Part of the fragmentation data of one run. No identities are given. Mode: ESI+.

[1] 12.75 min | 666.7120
mz = [666.7119, 664.0337, 663.5317, 650.4517, 649.4431, 642.9545, 600.9969, 598.9064, 555.8792, 555.3722, 531.4128, 526.8512, 503.6919, 496.8445, 493.9860, 491.1931, 430.2791, 424.7998, 415.2864, 409.7826, 402.2603, 380.2614, 301.6991, 221.0078, 189.0238, 158.9673, 157.1347, 90.9798];
int = [100, 11, 13, 10, 11, 13, 14, 11, 21, 11, 10, 11, 11, 11, 12, 11, 11, 11, 11, 11, 11, 12, 11, 16, 11, 20, 11, 11];

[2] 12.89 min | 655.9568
mz = [655.9596, 654.3158, 653.6956, 652.9689, 649.4343, 620.9217, 591.8890, 574.8917, 569.3663, 547.3781, 545.3754, 542.3711, 504.3569, 490.3476, 469.3245, 463.9651, 460.3112, 447.3028, 381.9496, 380.7578, 380.2575, 376.9194, 364.9397, 351.7352, 289.1597, 186.0211, 174.9364, 115.0761];
int = [100, 10, 9, 9, 9, 9, 10, 10, 9, 9, 9, 11, 9, 11, 9, 10, 9, 9, 10, 12, 18, 11, 9, 9, 9, 9, 9, 10];

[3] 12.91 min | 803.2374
mz = [803.2303, 800.7449, 788.0987, 769.8447, 768.0145, 761.5054, 703.4842, 596.2105, 587.3606, 584.9205, 583.8999, 563.3849, 525.3542, 496.3574, 467.8080, 467.3294, 431.0379, 390.2578, 389.7946, 389.2629, 380.7577, 380.2495, 371.7383, 331.2131, 313.7153, 294.9404, 247.8397, 158.9663];
int = [100, 9, 8, 9, 11, 9, 7, 7, 9, 8, 8, 12, 9, 16, 21, 17, 8, 7, 9, 12, 13, 9, 8, 8, 7, 8, 7, 10];

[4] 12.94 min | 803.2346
mz = [803.2377, 799.4975, 795.5620, 783.8837, 782.9346, 779.6228, 762.2812, 679.4723, 661.3115, 641.9268, 574.4010, 563.3779, 554.3846, 525.3611, 496.8500, 496.3412, 467.3138, 447.2978, 389.2636, 371.2489, 366.9478, 313.1982, 273.1972, 267.1912, 215.1454, 186.1255, 162.9996, 158.9640];
int = [100, 7, 8, 10, 8, 9, 9, 8, 11, 8, 8, 11, 11, 7, 8, 15, 14, 8, 9, 12, 8, 8, 8, 10, 9, 9, 13, 8];

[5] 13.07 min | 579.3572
mz = [579.3597, 577.3953, 533.3568, 520.5742, 515.0597, 474.9776, 464.1394, 445.1967, 403.1728, 388.2529, 373.2319, 351.2535, 344.2286, 342.9205, 328.2258, 327.2331, 265.0306, 257.0811, 256.1353, 254.8706, 245.1176, 232.9808, 231.0428, 220.1097, 188.0788, 163.0067, 158.9655, 90.9776];
int = [100, 10, 8, 8, 8, 8, 8, 8, 9, 9, 15, 9, 8, 9, 8, 22, 8, 10, 8, 8, 9, 7, 8, 9, 11, 8, 8, 9];

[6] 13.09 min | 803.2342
mz = [803.2342, 801.5644, 796.5505, 795.5538, 737.5353, 671.0064, 642.4937, 612.4384, 612.3941, 582.4119, 565.3868, 525.8531, 525.3675, 497.8448, 496.8430, 496.3378, 467.3224, 463.2316, 409.2646, 395.7545, 380.2606, 342.7362, 314.2131, 305.0880, 302.2267, 159.1389, 158.9677, 157.1239];
int = [100, 5, 5, 5, 7, 4, 4, 6, 5, 7, 5, 5, 7, 5, 5, 6, 5, 5, 8, 5, 5, 5, 5, 5, 6, 5, 8, 5];

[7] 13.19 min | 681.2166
mz = [681.2199, 648.4562, 645.1749, 620.9273, 619.3975, 583.3952, 555.4034, 540.3646, 534.3462, 518.3472, 511.3369, 507.6850, 504.3490, 497.3339, 481.8021, 475.3179, 468.8218, 445.2745, 438.2841, 436.2970, 435.9524, 410.2582, 352.2065, 343.2350, 328.2329, 299.1897, 219.1690, 172.1148];
int = [100, 19, 19, 21, 19, 18, 19, 17, 18, 25, 18, 19, 17, 17, 18, 20, 17, 21, 34, 27, 19, 19, 17, 21, 19, 25, 18, 19];

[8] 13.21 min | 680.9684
mz = [680.9651, 679.4089, 678.8192, 676.9300, 662.9499, 651.0012, 645.4495, 637.2226, 623.4673, 555.9808, 547.8731, 519.3625, 496.8458, 477.9750, 474.6559, 452.8074, 450.2897, 448.9787, 442.1556, 435.2886, 429.2837, 380.2467, 377.1607, 347.2181, 215.2551, 148.9836, 117.0889, 99.0821];
int = [100, 16, 17, 16, 16, 19, 22, 18, 19, 18, 17, 17, 18, 18, 21, 16, 20, 16, 19, 18, 17, 16, 17, 18, 21, 16, 22, 17];

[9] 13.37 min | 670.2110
mz = [670.2138, 668.4192, 668.2166, 667.4138, 569.9006, 533.8644, 526.8643, 523.0110, 512.6922, 504.3228, 496.8308, 467.8070, 446.2954, 430.0870, 406.9364, 401.9510, 391.9149, 379.2456, 373.7437, 369.2225, 360.9760, 359.7194, 300.1386, 265.9302, 258.9004, 197.1297, 189.1430, 157.1062];
int = [100, 85, 18, 98, 22, 20, 20, 21, 23, 21, 20, 22, 21, 19, 23, 26, 20, 21, 19, 20, 20, 25, 27, 23, 21, 21, 22, 21];

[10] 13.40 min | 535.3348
mz = [535.3356, 487.3301, 479.2973, 426.8079, 416.4845, 402.2783, 392.0609, 353.2489, 352.2520, 342.0295, 337.1060, 325.2145, 323.2072, 323.0178, 313.2107, 301.2231, 295.9246, 284.8195, 263.0595, 233.0805, 203.0633, 196.0261, 185.0454, 184.0651, 179.1146, 175.0092, 163.0005, 107.9721];
int = [100, 9, 9, 10, 10, 9, 10, 12, 9, 9, 9, 9, 11, 9, 9, 9, 9, 12, 9, 10, 9, 9, 10, 11, 11, 12, 17, 16];

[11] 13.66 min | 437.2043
mz = [437.2018, 416.2076, 391.2572, 377.1674, 371.2643, 369.2082, 365.1837, 347.2170, 329.1659, 327.2679, 322.0561, 314.1248, 300.1480, 287.1693, 259.0848, 256.0666, 253.1198, 247.0680, 233.0154, 231.0650, 213.0138, 181.1436, 176.0824, 167.0322, 163.0037, 135.0054, 132.9872, 126.8984];
int = [100, 15, 12, 10, 10, 11, 10, 11, 11, 10, 10, 13, 10, 11, 11, 11, 11, 10, 12, 15, 12, 11, 11, 10, 11, 11, 13, 11];

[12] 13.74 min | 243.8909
mz = [242.2910, 232.8758, 230.8779, 226.2196, 226.0820, 204.8667, 202.8750, 188.2325, 186.2278, 185.2172, 184.2112, 174.9368, 173.1272, 172.1164, 171.0046, 161.0944, 149.0261, 143.1648, 142.1596, 142.0784, 132.0329, 130.1640, 128.1624, 124.0902, 104.0552, 100.1145, 98.9621, 83.0741];
int = [51, 8, 9, 9, 9, 11, 8, 10, 27, 7, 8, 9, 7, 8, 9, 9, 7, 11, 100, 8, 10, 15, 9, 8, 9, 20, 10, 10];

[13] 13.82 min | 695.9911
mz = [666.8249, 655.4415, 652.1274, 649.1001, 641.4244, 640.5336, 612.9633, 585.0952, 584.3934, 583.4135, 562.9722, 497.3287, 496.3405, 468.8304, 463.3411, 460.8199, 455.3057, 453.8138, 450.3098, 439.8085, 437.2898, 410.7906, 409.2729, 378.2298, 344.2229, 263.0517, 97.0727, 87.0507];
int = [39, 38, 41, 51, 48, 52, 44, 39, 66, 44, 46, 41, 37, 37, 38, 48, 100, 50, 38, 46, 50, 49, 41, 46, 39, 43, 66, 37];

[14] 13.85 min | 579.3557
mz = [579.3559, 576.3402, 515.0692, 438.3282, 427.1627, 397.3232, 386.9738, 383.0147, 373.2325, 351.1315, 334.1286, 328.2303, 327.2242, 287.1487, 285.9911, 270.1698, 262.8646, 249.0028, 235.0194, 230.1535, 217.0777, 212.0112, 210.0647, 206.7843, 183.0627, 165.1112, 162.9800, 158.9622];
int = [100, 10, 9, 10, 10, 9, 9, 11, 17, 12, 9, 10, 12, 9, 10, 9, 9, 12, 9, 11, 11, 13, 11, 16, 11, 13, 9, 9];

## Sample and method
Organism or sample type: Mus musculus
Mass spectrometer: maXis
Run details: time: day after treatment: d11; treatment stage: Post-treatment; treatment: 6SL in drinking water; method: C18 reverse phase, positive ESI LC-MS/MS; material: feces
Accession: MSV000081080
